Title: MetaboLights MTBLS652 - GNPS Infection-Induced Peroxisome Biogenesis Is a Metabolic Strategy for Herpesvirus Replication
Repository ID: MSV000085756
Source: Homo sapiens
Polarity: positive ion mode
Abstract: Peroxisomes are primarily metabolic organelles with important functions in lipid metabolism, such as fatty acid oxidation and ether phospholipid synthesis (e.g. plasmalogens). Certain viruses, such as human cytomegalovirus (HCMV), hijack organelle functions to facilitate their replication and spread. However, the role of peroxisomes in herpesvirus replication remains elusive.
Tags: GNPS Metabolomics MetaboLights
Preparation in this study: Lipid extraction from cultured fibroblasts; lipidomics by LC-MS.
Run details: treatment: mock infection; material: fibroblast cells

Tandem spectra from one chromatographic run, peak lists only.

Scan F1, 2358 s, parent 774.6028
High | 633.378, 656.176, 656.676, 657.473, 755.575, 756.467
Mid | 370.912, 378.431, 385.040, 435.339, 587.544, 670.340, 728.602, 731.285

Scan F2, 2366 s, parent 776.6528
High | 372.847, 392.276, 429.022, 445.061, 502.905, 591.289, 641.130, 653.445, 654.838, 679.540, 733.462, 740.377, 758.452
Mid | 340.886

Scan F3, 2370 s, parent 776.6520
High | 266.999, 280.963, 354.705, 372.796, 444.892, 502.889, 518.733, 611.252, 729.935, 730.442, 733.569, 740.234, 758.337, 759.258

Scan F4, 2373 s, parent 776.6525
High | 369.218, 392.193, 428.869, 444.708, 502.684, 538.191, 649.921, 655.611, 659.040, 730.141, 733.257, 757.856, 758.556
Mid | 713.247

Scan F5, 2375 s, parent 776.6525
High | 267.000, 280.967, 355.008, 359.281, 371.043, 392.219, 444.331, 444.935, 502.898, 730.302, 733.881, 740.613, 741.330, 758.353

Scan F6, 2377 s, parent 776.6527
High | 280.814, 370.740, 391.834, 428.871, 502.810, 566.392, 605.453, 730.350, 740.365, 757.635, 758.263
Mid | 518.462, 614.795, 713.039

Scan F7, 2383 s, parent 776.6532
High | 635.441, 644.056, 730.386, 740.393, 758.455
Mid | 280.800, 370.891, 385.274, 413.115, 591.423, 670.330, 733.708, 736.694, 747.864

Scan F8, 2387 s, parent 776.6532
High | 390.077, 392.171, 404.040, 502.749, 547.417, 591.322, 605.113, 619.159, 635.490, 729.867, 740.369, 757.679, 758.422
Mid | 730.624

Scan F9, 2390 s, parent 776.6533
High | 281.004, 370.812, 392.329, 428.879, 487.238, 502.831, 518.947, 538.592, 591.320, 730.279, 734.055, 740.566, 747.077, 758.129

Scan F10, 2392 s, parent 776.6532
High | 281.045, 354.797, 502.561, 730.230, 740.522, 758.276, 759.112
Mid | 392.239, 431.204, 444.838, 591.292, 617.118, 658.409, 713.038

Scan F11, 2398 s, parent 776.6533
High | 428.879, 503.061, 591.246, 658.914, 730.121, 740.077, 758.997
Mid | 299.082, 370.844, 538.613, 685.405, 730.866, 733.464, 758.253

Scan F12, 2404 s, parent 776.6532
High | 354.967, 392.479, 502.809, 591.651, 662.419, 729.252, 730.186, 758.459
Mid | 374.712, 446.713, 519.706, 617.201, 635.420, 647.622
